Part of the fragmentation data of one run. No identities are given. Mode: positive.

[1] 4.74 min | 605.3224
masses = np.array([119.095, 139.163, 223.113, 365.281, 366.280, 370.430, 399.193, 408.249, 413.228, 415.223])
heights = np.array([47, 59, 40, 100, 51, 37, 38, 37, 37, 36])

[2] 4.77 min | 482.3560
masses = np.array([119.085, 132.896, 140.065, 307.271, 308.170, 365.277, 433.247, 460.185, 480.256, 482.354])
heights = np.array([35, 34, 33, 60, 35, 100, 50, 35, 40, 59])

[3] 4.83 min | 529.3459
masses = np.array([85.061, 139.074, 207.149, 238.168, 249.115, 266.155, 357.140, 497.361, 527.336, 529.347])
heights = np.array([11, 12, 12, 14, 12, 11, 18, 14, 12, 100])

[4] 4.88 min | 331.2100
masses = np.array([105.034, 109.100, 115.086, 125.098, 135.087, 149.061, 189.114, 251.212, 279.197, 313.202])
heights = np.array([28, 30, 32, 50, 29, 100, 53, 43, 48, 35])

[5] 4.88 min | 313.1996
masses = np.array([149.056, 150.989, 199.145, 205.159, 219.137, 220.107, 230.098, 279.197, 294.160, 310.884])
heights = np.array([100, 30, 30, 38, 27, 38, 36, 39, 30, 41])

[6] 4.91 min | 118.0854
masses = np.array([79.303, 118.086])
heights = np.array([16, 100])

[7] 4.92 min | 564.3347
masses = np.array([80.055, 117.095, 143.098, 168.104, 295.120, 380.755, 422.253, 529.300, 529.307, 561.358])
heights = np.array([77, 64, 78, 69, 68, 66, 82, 95, 100, 84])

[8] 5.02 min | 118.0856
masses = np.array([118.035, 118.048, 118.086, 118.156])
heights = np.array([12, 7, 100, 9])

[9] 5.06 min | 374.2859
masses = np.array([123.087, 123.123, 139.111, 147.111, 158.923, 223.083, 228.148, 241.144, 349.175, 356.282])
heights = np.array([100, 67, 70, 69, 59, 44, 57, 44, 43, 77])

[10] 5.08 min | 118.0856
masses = np.array([117.899, 117.973, 118.086, 118.117])
heights = np.array([7, 13, 100, 9])

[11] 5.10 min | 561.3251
masses = np.array([213.107, 227.130, 273.170, 355.201, 369.223, 373.218, 387.237, 388.245, 525.301, 543.320])
heights = np.array([36, 44, 34, 49, 41, 79, 59, 34, 59, 100])

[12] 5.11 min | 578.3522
masses = np.array([227.129, 281.174, 369.231, 387.236, 401.212, 415.237, 477.189, 525.307, 543.317, 562.338])
heights = np.array([87, 83, 66, 65, 59, 59, 53, 100, 60, 56])

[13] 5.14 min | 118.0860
masses = np.array([118.086])
heights = np.array([100])

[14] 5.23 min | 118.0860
masses = np.array([100.024, 118.084])
heights = np.array([20, 100])

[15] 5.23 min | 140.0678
masses = np.array([84.962, 86.953, 102.974, 120.982, 121.025, 140.066])
heights = np.array([52, 43, 21, 47, 48, 100])

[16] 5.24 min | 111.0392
masses = np.array([87.003, 88.022, 90.891, 97.027, 99.015, 100.057, 102.058, 105.013])
heights = np.array([90, 100, 18, 90, 59, 43, 34, 71])

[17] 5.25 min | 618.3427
masses = np.array([123.079, 187.128, 193.043, 202.947, 340.203, 395.199, 397.224, 583.318, 601.308, 616.362])
heights = np.array([44, 49, 43, 50, 43, 45, 73, 100, 73, 46])

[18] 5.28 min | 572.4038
masses = np.array([123.116, 145.097, 158.082, 227.125, 369.219, 420.069, 500.789, 539.332, 557.349, 558.324])
heights = np.array([53, 51, 54, 100, 99, 52, 53, 75, 68, 61])

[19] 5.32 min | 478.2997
masses = np.array([97.099, 125.095, 171.098, 217.137, 227.125, 231.175, 245.137, 272.934, 443.260, 443.309])
heights = np.array([39, 58, 37, 55, 100, 36, 41, 56, 76, 40])

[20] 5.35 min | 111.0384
masses = np.array([87.003, 99.013, 107.015])
heights = np.array([74, 89, 100])

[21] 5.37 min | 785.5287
masses = np.array([211.204, 268.052, 268.263, 269.267, 371.326, 372.330, 373.327, 393.308, 394.306, 449.240])
heights = np.array([4, 4, 100, 13, 43, 18, 6, 12, 8, 5])

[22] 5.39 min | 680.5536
masses = np.array([126.052, 167.967, 269.278, 277.220, 285.013, 290.248, 335.299, 393.307, 394.310, 395.304])
heights = np.array([22, 16, 19, 14, 15, 16, 31, 100, 33, 14])

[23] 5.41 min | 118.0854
masses = np.array([82.933, 103.052, 118.084])
heights = np.array([12, 20, 100])

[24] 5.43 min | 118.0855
masses = np.array([115.688, 118.086])
heights = np.array([10, 100])

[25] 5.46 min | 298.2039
masses = np.array([119.082, 129.092, 137.091, 147.118, 154.140, 258.029, 268.268, 279.232, 281.208, 282.221])
heights = np.array([44, 40, 48, 60, 47, 41, 70, 81, 100, 69])

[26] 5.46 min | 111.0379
masses = np.array([87.503, 90.525, 95.497, 98.511, 99.509, 99.529, 100.511, 108.535])
heights = np.array([60, 100, 21, 83, 51, 56, 69, 39])

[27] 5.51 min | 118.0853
masses = np.array([108.625, 118.084])
heights = np.array([16, 100])

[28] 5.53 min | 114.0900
masses = np.array([76.603, 82.879, 96.079, 114.090])
heights = np.array([9, 13, 26, 100])

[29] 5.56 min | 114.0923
masses = np.array([113.098, 114.092, 114.145])
heights = np.array([30, 100, 14])

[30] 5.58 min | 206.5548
masses = np.array([105.031, 111.042, 160.990, 174.100, 179.003, 195.052, 204.064])
heights = np.array([94, 68, 100, 6, 60, 80, 75])

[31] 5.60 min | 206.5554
masses = np.array([105.035, 106.038, 179.001, 189.102, 195.046, 197.011, 203.043, 204.055])
heights = np.array([100, 33, 24, 22, 11, 37, 35, 77])

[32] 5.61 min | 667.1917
masses = np.array([120.084, 201.062, 273.121, 314.804, 337.099, 353.078, 354.083, 354.253, 356.280, 650.365])
heights = np.array([13, 14, 13, 12, 13, 100, 26, 13, 15, 12])

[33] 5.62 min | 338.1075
masses = np.array([80.888, 95.088, 100.069, 102.982, 121.106, 158.047, 183.172, 291.191, 319.293, 338.106])
heights = np.array([17, 12, 13, 12, 16, 29, 95, 14, 15, 100])

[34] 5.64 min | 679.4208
masses = np.array([158.046, 183.173, 323.185, 336.997, 340.213, 341.220, 342.213, 345.171, 677.388, 679.424])
heights = np.array([13, 54, 17, 13, 100, 37, 11, 12, 11, 12])

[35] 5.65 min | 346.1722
masses = np.array([126.101, 144.991, 154.879, 163.002, 163.029, 164.005, 165.004, 181.014, 217.143, 346.172])
heights = np.array([12, 10, 10, 100, 11, 11, 15, 37, 10, 12])

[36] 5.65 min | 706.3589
masses = np.array([163.004, 164.999, 213.117, 245.148, 345.168, 346.170, 367.152, 368.153, 502.254, 690.335])
heights = np.array([9, 9, 8, 9, 17, 8, 100, 16, 8, 8])

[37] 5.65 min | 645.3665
masses = np.array([101.062, 109.101, 127.078, 183.175, 183.208, 184.182, 193.161, 305.173, 323.188, 345.186])
heights = np.array([27, 47, 34, 100, 24, 25, 26, 25, 68, 49])

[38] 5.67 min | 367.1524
masses = np.array([101.062, 123.116, 166.974, 183.197, 220.936, 253.283, 341.271, 351.232, 365.237, 367.154])
heights = np.array([12, 12, 22, 20, 13, 18, 14, 10, 13, 100])

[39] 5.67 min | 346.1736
masses = np.array([144.995, 162.968, 163.003, 163.031, 164.004, 165.002, 181.015, 204.130, 329.266, 346.178])
heights = np.array([13, 10, 100, 12, 9, 12, 17, 9, 10, 12])

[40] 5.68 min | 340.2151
masses = np.array([95.083, 113.098, 158.049, 165.160, 183.174, 184.177, 318.065, 326.182, 338.105, 340.214])
heights = np.array([18, 14, 38, 13, 100, 30, 14, 14, 16, 40])

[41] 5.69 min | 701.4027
masses = np.array([140.070, 163.002, 227.120, 269.154, 290.225, 345.170, 346.176, 502.155, 517.137, 699.398])
heights = np.array([12, 59, 16, 12, 12, 100, 17, 13, 15, 19])

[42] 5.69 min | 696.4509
masses = np.array([158.044, 165.160, 241.110, 309.190, 340.213, 341.210, 355.148, 365.229, 367.153, 397.149])
heights = np.array([14, 12, 14, 12, 100, 12, 13, 12, 17, 20])

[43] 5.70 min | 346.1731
masses = np.array([162.973, 163.002, 165.001, 181.016, 199.164, 213.242, 267.197, 273.249, 327.249, 339.653])
heights = np.array([12, 100, 11, 12, 14, 9, 12, 10, 14, 11])

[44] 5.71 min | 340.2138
masses = np.array([109.102, 183.171, 214.142, 249.146, 277.213, 304.180, 311.217, 325.186, 338.117, 340.217])
heights = np.array([43, 100, 29, 28, 27, 30, 36, 28, 37, 52])

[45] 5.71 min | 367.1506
masses = np.array([166.976, 171.115, 245.145, 263.079, 310.155, 314.247, 349.071, 351.210, 365.233, 367.152])
heights = np.array([38, 20, 16, 16, 17, 22, 19, 15, 17, 100])

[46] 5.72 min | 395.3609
masses = np.array([154.088, 156.076, 205.188, 213.114, 220.930, 258.057, 313.166, 380.157, 393.257, 395.358])
heights = np.array([42, 45, 45, 46, 43, 57, 43, 46, 52, 100])

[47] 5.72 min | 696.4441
masses = np.array([155.104, 162.066, 201.124, 295.867, 323.162, 340.217, 359.262, 641.287, 654.265, 693.382])
heights = np.array([45, 47, 43, 50, 42, 100, 40, 44, 45, 63])

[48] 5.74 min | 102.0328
masses = np.array([79.019, 88.024, 91.024, 97.035])
heights = np.array([100, 94, 54, 87])

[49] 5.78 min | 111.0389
masses = np.array([74.975, 86.999, 96.009, 97.028, 99.851])
heights = np.array([53, 42, 100, 75, 27])

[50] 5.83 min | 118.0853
masses = np.array([117.151, 117.996, 118.045, 118.087, 118.134])
heights = np.array([12, 16, 15, 100, 7])

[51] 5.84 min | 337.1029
masses = np.array([151.100, 183.168, 192.938, 239.175, 275.197, 275.274, 277.177, 293.217, 309.221, 335.173])
heights = np.array([65, 75, 61, 62, 64, 72, 64, 86, 100, 68])

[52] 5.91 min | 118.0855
masses = np.array([100.022, 118.086])
heights = np.array([14, 100])

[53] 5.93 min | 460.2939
masses = np.array([99.079, 134.088, 195.121, 333.214, 363.308, 380.351, 390.884, 398.285, 413.042, 441.182])
heights = np.array([48, 46, 100, 49, 60, 81, 49, 47, 47, 45])

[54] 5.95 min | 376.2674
masses = np.array([125.092, 140.063, 173.122, 189.110, 199.132, 217.140, 280.896, 313.198, 316.970, 359.244])
heights = np.array([56, 56, 56, 65, 69, 100, 56, 56, 54, 63])

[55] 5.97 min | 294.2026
masses = np.array([139.109, 193.117, 275.205, 277.117, 277.170])
heights = np.array([76, 55, 67, 56, 100])

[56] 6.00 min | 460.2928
masses = np.array([97.067, 143.074, 195.120, 284.000, 364.311, 383.954, 432.204, 440.293, 444.319, 458.340])
heights = np.array([44, 40, 100, 42, 66, 42, 45, 45, 42, 44])

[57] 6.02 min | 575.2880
masses = np.array([139.072, 151.099, 195.120, 205.120, 251.177, 305.186, 314.219, 399.245, 539.420, 575.280])
heights = np.array([30, 34, 35, 30, 31, 40, 28, 29, 32, 100])

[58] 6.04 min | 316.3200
masses = np.array([95.085, 121.100, 135.119, 149.063, 168.034, 207.172, 281.237, 297.152, 298.318, 299.297])
heights = np.array([79, 75, 100, 71, 76, 69, 78, 94, 86, 76])

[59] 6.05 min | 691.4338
masses = np.array([114.066, 151.109, 161.128, 207.123, 225.167, 226.952, 241.162, 245.143, 537.308, 656.429])
heights = np.array([55, 44, 44, 44, 53, 46, 100, 51, 47, 45])

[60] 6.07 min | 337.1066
masses = np.array([113.060, 123.090, 149.129, 166.084, 173.883, 205.123, 235.931, 292.197, 293.193, 300.158])
heights = np.array([63, 60, 60, 67, 59, 65, 100, 51, 41, 76])

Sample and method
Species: Homo sapiens
Mass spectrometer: maXis
Study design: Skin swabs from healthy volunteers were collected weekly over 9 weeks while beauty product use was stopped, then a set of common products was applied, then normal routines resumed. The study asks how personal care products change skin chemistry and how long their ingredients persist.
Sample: treatment: no beauty products; method: C18 positive ESI, maXis Q-TOF; clinical group: healthy; material: skin swab, Face; time: week 1.5
Title: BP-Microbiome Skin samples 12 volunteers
